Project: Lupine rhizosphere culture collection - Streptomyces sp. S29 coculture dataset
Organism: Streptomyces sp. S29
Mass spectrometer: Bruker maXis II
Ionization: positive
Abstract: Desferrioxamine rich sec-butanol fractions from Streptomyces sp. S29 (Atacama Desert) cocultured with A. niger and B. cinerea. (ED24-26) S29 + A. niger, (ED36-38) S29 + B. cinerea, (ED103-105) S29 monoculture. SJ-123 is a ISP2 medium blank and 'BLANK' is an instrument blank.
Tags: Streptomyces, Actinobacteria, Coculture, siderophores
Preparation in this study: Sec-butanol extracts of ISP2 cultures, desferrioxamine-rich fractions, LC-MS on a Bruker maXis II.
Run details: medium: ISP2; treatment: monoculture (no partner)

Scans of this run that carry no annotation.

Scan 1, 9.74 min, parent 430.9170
m/z (Th): 226.9525, 252.8786, 296.9039, 311.2959, 365.1072, 371.1636, 372.1715, 427.2495, 427.3028, 428.2192, 428.2519, 429.2624, 429.2839, 429.3206
int: 16.1, 4.5, 5.5, 8.9, 3.4, 13.4, 3.8, 5.1, 6.5, 3.5, 7.2, 4.2, 5.1, 100.0

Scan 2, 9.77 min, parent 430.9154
m/z (Th): 226.9541, 252.8801, 294.9393, 309.2805, 311.2971, 315.1210, 365.1072, 371.1639, 427.2456, 427.3059, 428.2496, 428.3077, 429.2827, 429.3208
int: 11.1, 3.0, 5.8, 4.2, 11.9, 3.5, 3.0, 13.4, 5.8, 5.2, 6.2, 2.9, 3.3, 100.0

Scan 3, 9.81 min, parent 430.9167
m/z (Th): 226.9525, 252.8792, 291.8886, 294.9397, 309.2801, 311.2953, 312.2984, 315.1212, 365.1057, 371.1653, 427.2467, 429.2611, 429.2839, 429.3206
int: 15.2, 3.4, 2.9, 3.0, 4.1, 8.4, 4.6, 3.3, 3.9, 12.6, 4.7, 3.6, 4.7, 100.0

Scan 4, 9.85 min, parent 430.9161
m/z (Th): 226.9533, 291.8864, 294.9400, 296.9026, 311.2961, 312.2992, 365.1049, 371.1654, 427.2455, 427.3017, 427.3409, 428.2459, 429.2804, 429.3198
int: 10.2, 3.0, 4.4, 3.1, 9.5, 3.5, 3.7, 7.1, 4.9, 3.3, 3.1, 3.7, 5.4, 100.0

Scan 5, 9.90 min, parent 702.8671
m/z (Th): 226.9526, 242.9266, 252.8781, 265.9635, 294.9405, 320.8654, 359.8759, 362.9282, 363.9310, 364.9337, 427.8626, 430.9156, 431.9194, 498.9037
int: 23.2, 3.6, 4.0, 15.2, 33.8, 4.6, 5.6, 100.0, 9.1, 3.5, 3.6, 39.8, 3.8, 4.2

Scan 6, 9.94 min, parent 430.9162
m/z (Th): 226.9535, 252.8770, 294.9406, 309.2800, 311.2971, 312.3004, 365.1065, 371.1640, 427.2474, 427.3063, 428.2510, 428.3078, 429.2858, 429.3207
int: 11.9, 5.2, 3.1, 4.3, 8.9, 3.5, 3.4, 9.8, 5.9, 4.3, 4.2, 4.4, 4.4, 100.0

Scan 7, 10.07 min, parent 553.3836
m/z (Th): 226.9531, 265.9645, 281.9362, 284.8171, 284.9109, 291.8865, 349.8473, 352.8022, 352.8996, 550.6308, 551.3363, 551.4666, 551.6335, 553.3842
int: 4.1, 3.1, 2.6, 1.0, 1.0, 1.0, 0.9, 2.0, 1.7, 14.5, 0.9, 4.7, 6.7, 100.0

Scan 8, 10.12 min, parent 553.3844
m/z (Th): 226.9539, 242.9288, 265.9644, 281.9390, 284.8155, 284.9133, 352.8038, 352.8996, 362.9297, 415.2800, 550.6308, 551.4677, 551.6346, 553.3844
int: 5.3, 2.0, 5.5, 4.3, 2.7, 2.7, 3.1, 4.6, 2.1, 2.6, 27.8, 9.2, 11.3, 100.0

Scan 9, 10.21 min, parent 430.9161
m/z (Th): 226.9525, 252.8774, 294.9411, 311.2974, 312.3025, 365.1085, 371.1609, 427.2500, 427.3065, 427.3385, 428.3101, 429.2509, 429.2857, 429.3210
int: 17.4, 3.9, 4.9, 6.0, 2.6, 2.2, 2.2, 2.5, 6.8, 2.4, 2.5, 2.0, 4.1, 100.0

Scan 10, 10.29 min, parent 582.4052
m/z (Th): 226.9536, 242.9268, 243.9425, 244.9238, 252.8786, 255.9348, 265.9644, 310.8353, 320.8647, 362.9275, 378.8253, 579.4982, 580.5012, 582.4058
int: 1.3, 10.3, 1.4, 0.8, 1.8, 1.1, 1.7, 1.6, 1.7, 1.0, 1.4, 1.8, 1.1, 100.0

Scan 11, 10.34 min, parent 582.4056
m/z (Th): 226.9523, 242.9266, 243.9433, 252.8778, 265.9643, 309.9914, 310.8363, 310.9136, 320.8666, 362.9281, 378.8233, 579.4979, 580.5006, 582.4056
int: 4.6, 29.2, 3.3, 4.6, 3.8, 2.6, 4.5, 3.2, 3.5, 2.6, 2.6, 6.3, 2.6, 100.0

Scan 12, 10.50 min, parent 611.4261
m/z (Th): 226.9524, 242.9270, 265.9634, 266.9655, 268.9637, 270.9786, 271.9075, 281.9366, 294.9399, 336.8394, 362.9274, 430.9184, 609.5094, 611.4267
int: 3.2, 1.5, 6.8, 1.7, 3.6, 10.5, 1.8, 1.6, 2.1, 1.7, 1.3, 1.3, 1.7, 100.0

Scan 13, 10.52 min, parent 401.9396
m/z (Th): 265.9642, 283.2651, 284.2671, 311.2963, 398.3623, 399.2725, 399.3101, 400.2756, 400.3140
int: 10.8, 9.7, 1.7, 4.3, 2.4, 4.0, 100.0, 1.4, 26.4

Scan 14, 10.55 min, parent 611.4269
m/z (Th): 226.9537, 242.9253, 265.9644, 268.9625, 270.9795, 271.9096, 281.9377, 304.9755, 339.1546, 342.8694, 352.8985, 362.9284, 410.8575, 611.4271
int: 1.4, 1.1, 4.7, 1.9, 8.9, 0.9, 2.0, 1.1, 1.1, 1.1, 1.8, 1.4, 0.8, 100.0

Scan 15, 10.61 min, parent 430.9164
m/z (Th): 226.9527, 294.9406, 309.2809, 311.2973, 315.1216, 427.2454, 427.2682, 427.3050, 428.2545, 428.3078, 428.3453, 429.2606, 429.2849, 429.3206
int: 16.3, 5.8, 2.0, 5.5, 1.9, 3.0, 1.4, 3.8, 1.6, 2.5, 1.2, 2.0, 3.4, 100.0

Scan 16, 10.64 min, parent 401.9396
m/z (Th): 265.9642, 283.2646, 284.2698, 311.2958, 398.3427, 398.3651, 399.2752, 399.3105, 399.3676, 400.2759, 400.3136, 400.3664
int: 14.7, 8.7, 2.4, 3.3, 1.1, 2.3, 5.2, 100.0, 1.4, 2.2, 31.8, 1.4

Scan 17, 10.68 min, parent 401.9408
m/z (Th): 265.9640, 266.9705, 283.2648, 284.2630, 311.2964, 312.3014, 398.2961, 398.3642, 399.1822, 399.2734, 399.3106, 399.3642, 400.2778, 400.3133
int: 12.4, 1.3, 9.4, 1.4, 3.5, 1.8, 1.3, 1.7, 1.1, 7.5, 100.0, 1.5, 1.9, 32.6

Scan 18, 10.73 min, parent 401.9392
m/z (Th): 265.9641, 283.2647, 284.2655, 311.2958, 398.3661, 399.2202, 399.2738, 399.3103, 400.2757, 400.3138, 400.3818
int: 11.3, 7.8, 1.2, 3.9, 1.5, 1.1, 5.1, 100.0, 1.3, 27.0, 1.4

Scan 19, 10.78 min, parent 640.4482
m/z (Th): 226.9532, 232.8981, 236.9872, 242.9279, 255.9344, 265.9638, 266.9663, 294.9399, 303.9388, 304.9753, 309.9893, 352.8984, 362.9271, 640.4481
int: 2.8, 2.0, 1.6, 2.1, 0.9, 18.7, 1.2, 0.9, 1.1, 6.8, 2.2, 1.5, 1.5, 100.0

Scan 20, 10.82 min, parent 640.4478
m/z (Th): 226.9539, 232.9003, 242.9262, 265.9637, 268.9630, 270.9807, 281.9367, 294.9418, 295.9754, 304.9754, 309.9905, 362.9275, 368.8692, 640.4493
int: 8.1, 5.9, 14.3, 100.0, 6.4, 5.0, 5.5, 6.9, 6.4, 45.2, 6.3, 7.4, 4.8, 60.1

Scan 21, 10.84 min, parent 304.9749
m/z (Th): 302.3065, 303.1428, 303.1826, 303.2897, 303.3130
int: 77.3, 100.0, 38.4, 14.4, 24.4

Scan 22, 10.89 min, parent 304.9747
m/z (Th): 302.2839, 302.3078, 303.1425, 303.1776, 303.3102
int: 10.4, 51.0, 100.0, 26.5, 11.0

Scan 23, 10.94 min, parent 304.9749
m/z (Th): 286.3017, 302.1720, 302.2685, 302.3075, 303.1428, 303.1768, 303.3087, 303.3413
int: 13.5, 18.4, 25.0, 100.0, 91.4, 80.2, 25.0, 13.9

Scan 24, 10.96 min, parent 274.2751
m/z (Th): 230.2493, 242.8157, 254.2500, 255.2538, 256.2652, 257.2676, 272.1957, 272.2354, 272.2575, 274.2756
int: 3.0, 1.1, 7.2, 2.3, 17.9, 3.1, 1.7, 1.7, 1.6, 100.0

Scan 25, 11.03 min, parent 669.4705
m/z (Th): 226.9528, 242.9267, 256.9639, 265.9643, 266.9673, 270.9790, 294.9409, 333.9523, 362.9286, 393.9052, 401.9399, 430.9166, 469.9267, 669.4697
int: 13.9, 5.2, 6.5, 100.0, 3.7, 5.1, 8.9, 5.2, 16.9, 3.6, 12.7, 12.2, 6.8, 25.5

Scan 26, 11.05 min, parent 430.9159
m/z (Th): 226.9528, 283.2629, 294.9409, 309.2801, 311.2957, 312.2993, 427.2505, 427.3048, 427.3417, 428.3084, 429.2494, 429.2868, 429.3207, 429.3640
int: 23.0, 2.8, 5.6, 1.9, 6.9, 2.6, 1.6, 4.5, 2.0, 3.5, 2.9, 5.6, 100.0, 2.3

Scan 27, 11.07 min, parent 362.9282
m/z (Th): 226.9528, 268.3010, 294.9404, 295.0908, 307.1346, 360.2857, 360.3631, 361.1475, 361.1844, 361.2231
int: 100.0, 14.5, 94.6, 18.2, 15.8, 15.8, 30.3, 77.9, 29.4, 40.2

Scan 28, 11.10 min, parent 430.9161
m/z (Th): 226.9533, 294.9388, 311.2940, 312.3013, 427.2470, 427.2708, 427.3057, 427.3419, 428.2257, 428.3074, 428.3707, 428.7378, 429.2843, 429.3209
int: 48.3, 8.4, 10.6, 2.5, 2.1, 2.1, 4.1, 2.9, 1.8, 2.7, 1.4, 1.6, 8.3, 100.0

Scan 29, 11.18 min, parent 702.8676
m/z (Th): 226.9530, 294.9406, 295.9437, 362.9283, 363.9314, 364.9334, 430.9161, 431.9195, 432.9207, 498.9037, 566.8910, 634.8798, 702.8682
int: 23.0, 18.8, 1.3, 100.0, 5.1, 1.5, 52.3, 3.6, 1.6, 9.0, 5.8, 2.6, 1.2

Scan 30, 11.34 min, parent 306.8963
m/z (Th): 256.8695, 258.8661, 264.9633, 280.8979, 290.8929, 304.3004, 305.1018, 305.1586
int: 5.7, 13.0, 5.3, 4.9, 5.6, 9.8, 5.5, 100.0

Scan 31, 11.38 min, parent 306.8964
m/z (Th): 226.8601, 243.8860, 245.8787, 248.7955, 258.8630, 262.9686, 264.9643, 267.8173, 272.2056, 273.8794, 276.8814, 278.9775, 304.3020, 305.1589
int: 5.0, 5.1, 5.1, 5.0, 15.8, 7.3, 5.4, 5.4, 5.0, 5.4, 7.3, 5.0, 14.9, 100.0
